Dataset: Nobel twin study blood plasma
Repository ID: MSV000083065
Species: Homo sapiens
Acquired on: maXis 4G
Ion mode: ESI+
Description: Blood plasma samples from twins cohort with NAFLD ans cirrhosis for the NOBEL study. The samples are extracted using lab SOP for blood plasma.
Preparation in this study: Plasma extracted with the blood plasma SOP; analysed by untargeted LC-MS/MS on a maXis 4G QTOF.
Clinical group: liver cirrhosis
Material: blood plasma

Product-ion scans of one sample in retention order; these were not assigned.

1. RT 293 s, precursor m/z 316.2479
85.0272:28 85.1048:1 86.0285:2 87.0419:1 101.0610:1 121.0603:1 123.1141:2 144.0971:1 157.0082:1 159.0832:1 201.0519:1 202.0600:2 211.0574:1 230.8732:1 241.0701:1 257.1780:6 263.0406:1 316.2488:100

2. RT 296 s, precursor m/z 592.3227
104.1078:42 121.0998:11 133.1031:15 168.0989:14 177.1235:13 184.0710:100 222.9207:11 246.9966:11 263.9419:12 270.9991:13 332.0877:11 336.9741:11 386.9913:13 400.2071:11 414.2940:12 473.2209:13 483.0803:12 592.3308:74

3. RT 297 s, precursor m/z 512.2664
76.0382:66 125.0031:16 145.1019:17 146.1054:15 184.0771:30 213.1780:21 239.1803:15 297.2156:19 319.0313:15 321.2555:17 333.6838:14 339.2694:23 341.2224:24 414.2953:67 415.3049:48 510.2255:14 510.3334:16 512.2670:100

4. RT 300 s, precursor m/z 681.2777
264.8290:15 269.0920:16 285.1257:22 299.1398:59 320.1159:14 330.0049:14 355.7247:20 389.0966:19 411.1559:21 422.2366:14 429.1651:100 430.1655:16 581.5491:19 606.2294:15 609.9612:17 673.3537:16 676.7599:26 679.3731:19

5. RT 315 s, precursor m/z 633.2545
86.0960:15 144.0775:11 175.1089:11 184.0764:20 186.0969:11 271.1057:10 283.0866:10 299.1383:70 305.1247:15 317.1141:15 330.0348:12 369.1385:10 398.0285:13 399.0434:11 427.1676:11 546.5297:14 554.3456:11 633.2553:100

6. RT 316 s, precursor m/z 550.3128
95.0861:12 104.1059:41 139.1080:11 147.1170:13 175.9836:11 177.1284:14 184.0721:100 185.0763:36 221.1082:15 279.1811:16 321.9438:12 331.2212:13 355.2136:11 364.8024:17 369.0052:11 372.9552:13 449.8479:20 489.9301:12

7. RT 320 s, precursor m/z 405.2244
119.0474:10 135.1146:10 136.0818:9 141.0912:9 155.0833:10 174.8854:11 189.1219:8 203.1012:11 221.1149:9 235.1207:11 247.1498:9 268.9587:7 303.0486:9 375.0731:7 385.1965:8 395.9313:9 403.2168:14 405.2270:100

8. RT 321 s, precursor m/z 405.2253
105.1026:4 129.0921:4 197.0943:11 200.9430:5 208.0998:5 209.0327:6 221.1316:5 229.0409:7 301.1571:7 309.1788:5 313.1137:4 317.1073:5 345.0999:5 355.1884:4 364.0930:5 401.9816:4 403.2023:5 405.2237:100

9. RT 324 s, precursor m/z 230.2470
84.9605:12 109.0993:14 117.9594:18 120.9871:14 132.9718:14 136.0073:8 157.0180:12 170.9646:11 175.1525:10 187.0423:14 199.9511:10 211.1239:5 212.2365:8 214.1460:15 220.1042:20 230.2505:100

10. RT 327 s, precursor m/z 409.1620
155.0822:4 169.0974:5 175.0361:4 181.0842:8 205.0979:8 206.9728:5 239.1387:5 246.1768:4 259.9659:6 264.1734:4 278.9763:4 291.2278:5 317.6971:4 372.1526:4 372.1883:5 407.0482:5 407.2375:13 409.1648:100

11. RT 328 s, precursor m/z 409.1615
76.9640:1 117.0720:1 136.1036:2 143.1354:2 146.0624:1 156.9400:2 208.0658:1 284.8374:2 289.1642:1 296.0997:2 329.6758:2 339.2365:1 358.2008:2 358.2549:2 381.6642:2 406.3098:2 407.2378:10 409.1593:100

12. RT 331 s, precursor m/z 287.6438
97.1007:43 105.0663:37 112.9911:75 121.0206:41 136.9287:67 162.9467:62 167.0450:40 180.9521:39 184.0717:79 239.0139:35 240.0993:100 256.9268:35 259.0865:35 259.9621:51 274.1408:37 278.8036:40 279.1432:87 284.1093:58
